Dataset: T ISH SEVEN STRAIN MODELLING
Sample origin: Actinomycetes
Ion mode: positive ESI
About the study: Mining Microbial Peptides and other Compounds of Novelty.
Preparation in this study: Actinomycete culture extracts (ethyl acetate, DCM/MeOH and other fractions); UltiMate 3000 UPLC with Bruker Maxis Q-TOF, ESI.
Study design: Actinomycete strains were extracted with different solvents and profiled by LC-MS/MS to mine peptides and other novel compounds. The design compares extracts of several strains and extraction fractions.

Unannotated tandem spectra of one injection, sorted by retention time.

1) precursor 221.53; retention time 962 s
strong (>30%): 196.85 202.26 221.54
medium (5-30%): 73.58 87.49 196.77 196.80 196.93 202.18 202.34

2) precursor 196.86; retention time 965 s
strong (>30%): 55.38 73.59 196.86
medium (5-30%): 73.59 83.00 87.49 196.78 196.81 196.91 196.94

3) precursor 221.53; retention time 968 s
strong (>30%): 196.86 202.26 221.54
medium (5-30%): 73.58 87.49 196.78 196.94
weak (<5%): 83.00 87.51 197.02

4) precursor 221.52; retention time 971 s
strong (>30%): 196.85 202.26 221.52
medium (5-30%): 73.58 196.77 196.80 196.90 196.93 202.18 202.34

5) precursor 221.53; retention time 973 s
strong (>30%): 196.85 202.26 221.53
medium (5-30%): 73.58 73.59 196.77 196.80 196.93 202.18 202.34

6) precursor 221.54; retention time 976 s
strong (>30%): 196.85 202.26 221.53
medium (5-30%): 73.58 73.58 87.49 196.77 196.93 202.17 202.34

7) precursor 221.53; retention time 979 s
strong (>30%): 196.85 202.26 221.52
medium (5-30%): 73.58 83.00 196.77 196.80 196.93 202.17 202.34

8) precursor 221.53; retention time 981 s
strong (>30%): 196.85 202.26 221.53
medium (5-30%): 73.58 87.49 196.77 196.81 196.93 202.18 202.34

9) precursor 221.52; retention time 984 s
strong (>30%): 196.86 202.26 221.53
medium (5-30%): 73.58 87.49 196.78 196.81 196.94 202.18 202.34

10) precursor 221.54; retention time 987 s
strong (>30%): 196.86 202.26 221.53
medium (5-30%): 73.58 196.78 196.81 196.91 196.94 202.18 202.34

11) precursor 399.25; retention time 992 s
strong (>30%): 196.86 202.26 221.53 294.34 299.16
medium (5-30%): 196.94 199.07 202.18 202.35 332.00

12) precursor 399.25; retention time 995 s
strong (>30%): 196.86 202.27 221.54 294.33 299.16
medium (5-30%): 196.78 199.07 202.18 202.35 332.02

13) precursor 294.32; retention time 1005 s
strong (>30%): 196.85 202.26 221.52 294.29
medium (5-30%): 73.57 87.49 196.78 196.93 202.18 202.34

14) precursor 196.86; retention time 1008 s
strong (>30%): 55.38 73.58 196.78 196.86 196.94
medium (5-30%): 83.01 87.49 87.52 196.81 196.91

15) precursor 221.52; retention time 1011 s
strong (>30%): 196.86 202.26 221.52
medium (5-30%): 73.59 196.78 196.81 196.90 196.94 202.18 202.35

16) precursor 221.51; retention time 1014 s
strong (>30%): 196.86 202.26 221.51
medium (5-30%): 73.57 87.49 196.78 196.81 196.94 202.18 202.35

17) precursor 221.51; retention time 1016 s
strong (>30%): 196.86 202.26 221.51
medium (5-30%): 73.58 196.78 196.81 196.91 196.94 202.18 202.35

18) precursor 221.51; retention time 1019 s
strong (>30%): 196.86 202.26 221.51
medium (5-30%): 73.58 73.59 196.78 196.81 196.94 202.18 202.35

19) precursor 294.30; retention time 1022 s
strong (>30%): 196.86 202.26 221.51 294.32
medium (5-30%): 73.58 83.00 87.49 196.78 196.94
weak (<5%): 265.65

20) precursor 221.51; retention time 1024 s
strong (>30%): 196.86 202.27 221.51
medium (5-30%): 73.58 73.59 196.78 196.81 196.94 202.18 202.35

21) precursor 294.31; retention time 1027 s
strong (>30%): 196.86 202.27 221.52 294.30
medium (5-30%): 196.78 196.81 196.94 202.18 202.35 294.33

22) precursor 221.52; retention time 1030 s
strong (>30%): 196.86 202.27 221.52
medium (5-30%): 73.58 83.00 87.49 196.78 196.94 202.35
weak (<5%): 87.47

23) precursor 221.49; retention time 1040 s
strong (>30%): 196.86 202.27 221.50
medium (5-30%): 73.58 196.78 196.81 196.91 196.94 202.18 202.35

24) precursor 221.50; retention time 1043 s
strong (>30%): 196.86 202.27 221.50
medium (5-30%): 73.58 87.49 196.78 196.81 196.94 202.19 202.35

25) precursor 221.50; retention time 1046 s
strong (>30%): 196.86 202.27 221.50
medium (5-30%): 73.58 196.78 196.81 196.91 196.94 202.18 202.35

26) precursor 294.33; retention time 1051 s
strong (>30%): 196.87 202.27 221.51 294.34
medium (5-30%): 196.79 196.82 196.95 202.18 202.35 294.37

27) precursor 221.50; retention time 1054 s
strong (>30%): 196.86 202.27 221.50
medium (5-30%): 73.58 83.00 87.49 196.78 196.94 202.18 202.35

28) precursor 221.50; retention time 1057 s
strong (>30%): 196.87 202.27 221.50
medium (5-30%): 73.59 83.00 87.50 196.79 196.95 202.19
weak (<5%): 221.36

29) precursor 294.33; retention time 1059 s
strong (>30%): 196.87 202.26 221.50 294.34
medium (5-30%): 73.59 196.79 196.82 196.95 202.18 202.35

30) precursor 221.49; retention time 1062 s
strong (>30%): 196.86 202.27 221.50
medium (5-30%): 73.57 73.57 87.50 196.78 196.94 202.18 202.35

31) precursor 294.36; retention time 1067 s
strong (>30%): 196.86 202.26 221.50 294.34
medium (5-30%): 73.59 83.00 87.50 196.78 196.94
weak (<5%): 196.73

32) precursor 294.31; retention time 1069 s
strong (>30%): 196.86 202.27 221.50 294.34
medium (5-30%): 73.58 73.59 196.78 196.94 202.18 202.35

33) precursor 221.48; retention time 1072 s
strong (>30%): 196.86 202.27 221.49
medium (5-30%): 73.59 196.78 196.82 196.92 196.94 202.18 202.35

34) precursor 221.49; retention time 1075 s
strong (>30%): 196.86 202.27 221.49
medium (5-30%): 73.59 87.50 196.78 196.81 196.94 202.18 202.35

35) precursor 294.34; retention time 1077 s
strong (>30%): 196.86 202.27 221.50 294.33
medium (5-30%): 73.58 196.78 196.94 202.18 202.35 294.30

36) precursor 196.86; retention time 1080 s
strong (>30%): 55.37 73.59 196.78 196.86
medium (5-30%): 73.59 83.00 87.50 196.82 196.91 196.94

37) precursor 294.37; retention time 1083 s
strong (>30%): 196.87 202.27 221.50 294.33
medium (5-30%): 87.50 196.79 196.82 196.95 202.18 202.35

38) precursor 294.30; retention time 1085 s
strong (>30%): 196.87 202.27 221.51 294.27
medium (5-30%): 73.57 196.79 196.82 196.95 202.18 202.35

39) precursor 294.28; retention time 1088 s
strong (>30%): 196.87 202.27 221.51 294.31
medium (5-30%): 73.58 196.79 196.82 196.95 202.18 202.35

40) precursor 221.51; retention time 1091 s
strong (>30%): 196.87 202.26 221.51
medium (5-30%): 73.57 196.79 196.82 196.92 196.95 202.18 202.35

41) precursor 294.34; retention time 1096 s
strong (>30%): 196.86 202.27 221.52 294.35
medium (5-30%): 73.59 83.01 87.50 196.78 196.94 202.18

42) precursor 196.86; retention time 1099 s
strong (>30%): 55.38 73.58 196.78 196.86
medium (5-30%): 83.01 87.47 87.49 196.81 196.91 196.94

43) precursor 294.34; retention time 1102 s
strong (>30%): 196.86 202.27 221.51 294.35
medium (5-30%): 73.59 196.78 196.81 196.94 202.18 202.35

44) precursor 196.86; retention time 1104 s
strong (>30%): 55.38 73.59 196.78 196.86 196.94
medium (5-30%): 83.01 87.49 196.81 196.89 196.91

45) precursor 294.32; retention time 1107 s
strong (>30%): 196.86 202.26 221.52 294.28
medium (5-30%): 73.57 196.78 196.81 202.18 202.35 294.25

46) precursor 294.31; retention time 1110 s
strong (>30%): 196.86 202.26 221.52 294.36
medium (5-30%): 73.59 196.78 196.81 202.18 202.35 294.33

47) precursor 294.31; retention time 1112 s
strong (>30%): 196.86 202.27 221.53 294.33
medium (5-30%): 83.01 87.49 196.78 196.94 202.18
weak (<5%): 183.39

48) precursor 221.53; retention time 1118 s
strong (>30%): 196.86 202.26 221.52
medium (5-30%): 73.58 73.58 196.78 196.81 196.94 202.18 202.35

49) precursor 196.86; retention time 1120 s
strong (>30%): 55.38 73.59 196.78 196.86
medium (5-30%): 83.01 87.49 196.81 196.89 196.91 196.94

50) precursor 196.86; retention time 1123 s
strong (>30%): 55.38 73.58 196.78 196.86
medium (5-30%): 83.01 87.47 87.49 196.81 196.91 196.94

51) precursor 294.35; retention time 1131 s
strong (>30%): 196.86 202.26 221.53 294.33
medium (5-30%): 73.58 196.78 196.81 196.94 202.18 202.34

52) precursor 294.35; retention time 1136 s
strong (>30%): 196.86 202.26 221.53 294.37
medium (5-30%): 196.78 196.81 196.94 202.18 202.34 294.34

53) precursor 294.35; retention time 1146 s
strong (>30%): 196.85 202.26 221.53 294.34
medium (5-30%): 73.59 196.77 196.81 196.93 202.17 202.34

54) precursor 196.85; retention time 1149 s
strong (>30%): 55.38 73.59 196.85 196.93
medium (5-30%): 73.59 73.60 83.02 87.49 196.77 196.81

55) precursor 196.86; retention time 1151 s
strong (>30%): 55.38 73.58 196.77 196.85 196.93
medium (5-30%): 73.59 83.02 87.49 196.80 196.90

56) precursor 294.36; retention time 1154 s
strong (>30%): 196.85 202.26 221.53 294.38
medium (5-30%): 73.60 83.01 87.49 196.77 196.93
weak (<5%): 202.74

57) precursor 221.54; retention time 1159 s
strong (>30%): 196.85 202.25 221.54
medium (5-30%): 73.58 73.59 196.77 196.80 196.93 202.17 202.34

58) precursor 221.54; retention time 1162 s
strong (>30%): 196.85 202.25 221.54
medium (5-30%): 73.58 73.58 87.49 196.77 196.93 202.17 202.34

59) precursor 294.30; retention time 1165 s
strong (>30%): 196.85 202.25 221.54 294.30
medium (5-30%): 73.58 87.49 196.77 196.93 202.17 202.34

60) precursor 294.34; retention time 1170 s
strong (>30%): 196.85 202.25 221.54 294.30
medium (5-30%): 73.58 196.80 196.93 202.17 202.34 294.27

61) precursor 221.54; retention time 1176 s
strong (>30%): 196.85 202.25 221.55
medium (5-30%): 73.59 83.01 87.49 196.77 196.93 202.17 202.34

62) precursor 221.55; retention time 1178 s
strong (>30%): 196.85 202.25 221.55
medium (5-30%): 73.59 196.77 196.80 196.90 196.93 202.17 202.34

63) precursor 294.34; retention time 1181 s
strong (>30%): 196.84 202.25 221.55 294.35
medium (5-30%): 73.59 83.01 87.49 196.76 196.92
weak (<5%): 131.99

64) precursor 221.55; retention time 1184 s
strong (>30%): 196.84 202.25 221.55
medium (5-30%): 73.59 87.49 196.76 196.79 196.92 202.17 202.34

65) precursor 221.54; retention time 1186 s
strong (>30%): 196.84 202.25 221.55
medium (5-30%): 73.59 73.59 87.49 196.76 196.92 202.17 202.33

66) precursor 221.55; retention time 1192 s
strong (>30%): 196.84 202.25 221.55
medium (5-30%): 73.58 87.49 196.76 196.79 196.92 202.17 202.34

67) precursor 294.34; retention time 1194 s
strong (>30%): 196.85 202.25 221.55 294.34
medium (5-30%): 87.49 196.80 196.93 202.17 202.34 294.38

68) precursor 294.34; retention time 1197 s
strong (>30%): 196.85 202.25 221.55 294.34
medium (5-30%): 73.59 196.77 196.80 196.93 202.17 202.34

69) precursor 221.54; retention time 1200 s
strong (>30%): 196.84 202.25 221.54
medium (5-30%): 73.59 87.49 196.76 196.79 196.92 202.17 202.34

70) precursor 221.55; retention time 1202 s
strong (>30%): 196.84 202.25 221.55
medium (5-30%): 73.59 196.76 196.79 196.89 196.92 202.17 202.34

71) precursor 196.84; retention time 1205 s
strong (>30%): 55.39 73.59 196.76 196.84
medium (5-30%): 73.58 83.02 87.49 196.79 196.89 196.92

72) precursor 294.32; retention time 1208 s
strong (>30%): 196.84 202.25 221.55 294.30
medium (5-30%): 73.57 83.02 87.49 196.76 196.92
weak (<5%): 184.23

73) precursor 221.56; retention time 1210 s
strong (>30%): 196.84 202.25 221.56
medium (5-30%): 73.57 83.02 87.49 196.76 196.92
weak (<5%): 184.24 202.60

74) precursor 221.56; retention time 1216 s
strong (>30%): 196.84 202.25 221.56
medium (5-30%): 73.59 83.02 87.48 196.76 196.89 196.92
weak (<5%): 184.24

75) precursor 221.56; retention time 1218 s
strong (>30%): 196.84 202.25 221.56
medium (5-30%): 73.59 83.02 87.49 196.76 196.92
weak (<5%): 158.46 183.53

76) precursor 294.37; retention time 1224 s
strong (>30%): 196.84 202.25 221.56 294.36
medium (5-30%): 73.59 87.48 196.76 196.92 202.17 202.34

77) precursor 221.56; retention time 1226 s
strong (>30%): 196.84 202.25 221.57
medium (5-30%): 73.59 87.48 196.76 196.79 196.92 202.16 202.33

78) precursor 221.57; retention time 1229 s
strong (>30%): 196.84 202.25 221.57
medium (5-30%): 73.60 87.48 196.76 196.79 196.92 202.16 202.33

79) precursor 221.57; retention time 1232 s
strong (>30%): 196.84 202.24 221.56
medium (5-30%): 73.59 87.48 196.76 196.79 196.92 202.16 202.33

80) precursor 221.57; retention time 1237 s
strong (>30%): 196.84 202.24 221.57
medium (5-30%): 73.59 83.01 87.48 196.76 196.92
weak (<5%): 184.19 199.88

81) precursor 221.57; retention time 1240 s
strong (>30%): 196.84 202.24 221.57
medium (5-30%): 73.59 83.01 196.76 196.79 196.92 202.16 202.32

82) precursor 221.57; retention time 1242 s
strong (>30%): 196.83 202.24 221.57
medium (5-30%): 73.59 196.75 196.78 196.88 196.91 202.16 202.32

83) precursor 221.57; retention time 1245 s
strong (>30%): 196.83 202.24 221.57
medium (5-30%): 73.60 87.48 196.75 196.91
weak (<5%): 83.01 184.04 196.70

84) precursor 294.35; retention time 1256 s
strong (>30%): 196.84 202.24 221.56 294.36
medium (5-30%): 73.59 196.76 196.79 196.92 202.16 202.32

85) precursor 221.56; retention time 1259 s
strong (>30%): 196.84 202.24 221.57
medium (5-30%): 73.59 196.76 196.79 196.89 196.92 202.16 202.32

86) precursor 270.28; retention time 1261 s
strong (>30%): 196.83 202.24 221.58
medium (5-30%): 73.59 87.48 196.75 196.78 196.91 202.16 202.32

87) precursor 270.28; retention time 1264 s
strong (>30%): 196.83 202.24 221.57
medium (5-30%): 73.58 87.48 196.75 196.91 202.16
weak (<5%): 83.02 184.35

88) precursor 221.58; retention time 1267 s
strong (>30%): 196.83 202.24 221.58
medium (5-30%): 73.59 87.48 196.75 196.88 196.91 202.16 202.32

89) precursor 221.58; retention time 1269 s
strong (>30%): 196.83 202.24 221.58
medium (5-30%): 73.59 83.02 87.48 196.75 196.91 202.16
weak (<5%): 196.70

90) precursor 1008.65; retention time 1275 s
strong (>30%): 294.36 332.07
medium (5-30%): 294.33 312.10 563.87 564.26 685.45 787.33 858.73 1002.68

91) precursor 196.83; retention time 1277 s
strong (>30%): 55.39 73.59 196.83 196.91
medium (5-30%): 73.59 73.59 83.01 87.48 196.75 196.78

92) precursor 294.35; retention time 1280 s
strong (>30%): 196.83 202.24 221.57 294.31
medium (5-30%): 73.58 87.48 196.91
weak (<5%): 83.02 184.21 231.62

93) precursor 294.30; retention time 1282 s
strong (>30%): 196.83 202.24 221.58 294.32
medium (5-30%): 73.58 83.01 87.48 196.75 196.91
weak (<5%): 184.28

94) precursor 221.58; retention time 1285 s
strong (>30%): 196.83 202.24 221.58
medium (5-30%): 73.59 87.48 196.75 196.78 196.91 202.15 202.32

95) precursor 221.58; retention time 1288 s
strong (>30%): 196.83 202.24 221.59
medium (5-30%): 73.59 87.48 196.74 196.78 196.91 202.16 202.32

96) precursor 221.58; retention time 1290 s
strong (>30%): 196.83 202.23 221.58
medium (5-30%): 73.59 196.75 196.78 196.88 196.91 202.15 202.32

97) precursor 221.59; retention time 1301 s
strong (>30%): 196.83 202.23 221.59
medium (5-30%): 73.58 87.48 196.75 196.78 196.91 202.15 202.32

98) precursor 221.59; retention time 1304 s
strong (>30%): 196.83 202.23 221.59
medium (5-30%): 73.57 87.48 196.75 196.78 196.91 202.15 202.32

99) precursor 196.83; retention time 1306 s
strong (>30%): 55.40 73.59 196.83 196.91
medium (5-30%): 73.59 83.02 87.48 196.75 196.78 196.88

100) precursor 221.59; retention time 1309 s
strong (>30%): 196.83 202.23 221.59
medium (5-30%): 73.59 196.75 196.78 196.88 196.91 202.15 202.32

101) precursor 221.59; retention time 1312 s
strong (>30%): 196.83 202.24 221.59
medium (5-30%): 73.59 83.02 87.48 196.75 196.91
weak (<5%): 87.46 158.53

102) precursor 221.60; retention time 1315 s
strong (>30%): 196.83 202.24 221.59
medium (5-30%): 73.59 87.48 196.75 196.78 196.91 202.15 202.32

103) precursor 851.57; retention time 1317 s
strong (>30%): 221.60 294.33
medium (5-30%): 294.36 332.06 595.33 596.33 787.30
weak (<5%): 312.11 363.94 564.40

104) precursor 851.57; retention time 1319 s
strong (>30%): 221.60 294.34 595.33
medium (5-30%): 332.06 551.30 564.43 596.33 787.31
weak (<5%): 363.94 809.01

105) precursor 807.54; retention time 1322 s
strong (>30%): 221.60 294.34 551.30
medium (5-30%): 221.57 294.29 294.36 294.39 332.07 552.30 787.31

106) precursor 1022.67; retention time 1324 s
strong (>30%): 294.36 685.45
medium (5-30%): 332.07 441.27 582.41 667.44 858.67 891.58 909.58 986.64

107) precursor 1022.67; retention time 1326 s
strong (>30%): 294.35 685.45
medium (5-30%): 294.31 332.07 667.44 787.30 858.59 863.58 891.59 909.59

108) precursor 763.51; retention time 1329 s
strong (>30%): 202.23 221.59 294.34 507.28
medium (5-30%): 202.15 202.32 332.06 508.29 564.48
weak (<5%): 361.17

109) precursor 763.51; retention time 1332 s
strong (>30%): 202.23 221.59 294.36 507.28
medium (5-30%): 202.15 202.32 294.33 332.06 508.28 564.46

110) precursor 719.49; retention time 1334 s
strong (>30%): 196.82 202.23 221.58 294.36 463.25
medium (5-30%): 196.90 202.15 202.32 332.05 719.50

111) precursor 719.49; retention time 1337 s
strong (>30%): 196.83 202.23 221.59 294.38 463.25
medium (5-30%): 196.74 196.78 202.15 202.31 332.03

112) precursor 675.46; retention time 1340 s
strong (>30%): 196.83 202.23 221.58 294.34
medium (5-30%): 196.75 196.91 202.14 202.31 332.05 419.22

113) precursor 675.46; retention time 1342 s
strong (>30%): 196.82 202.23 221.59 294.34
medium (5-30%): 196.74 196.90 202.15 202.31 332.03 419.22

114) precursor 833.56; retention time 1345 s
strong (>30%): 221.59 294.30 551.30
medium (5-30%): 294.33 332.02 552.31 564.31 787.28
weak (<5%): 294.38 507.27

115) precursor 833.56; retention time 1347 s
strong (>30%): 221.59 294.37 551.30
medium (5-30%): 294.42 332.03 552.31 787.28
weak (<5%): 361.23 507.28 564.28

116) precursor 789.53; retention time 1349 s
strong (>30%): 221.58 294.36 507.28
medium (5-30%): 332.02 463.25 508.28 579.30 787.29
weak (<5%): 564.23 593.31

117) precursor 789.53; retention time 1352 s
strong (>30%): 221.58 294.35 507.28
medium (5-30%): 294.31 332.02 463.25 508.28 579.30 787.29
weak (<5%): 294.39

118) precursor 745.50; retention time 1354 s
strong (>30%): 196.83 202.23 221.57 294.36 463.25
medium (5-30%): 196.75 202.15 202.32 294.33 332.02
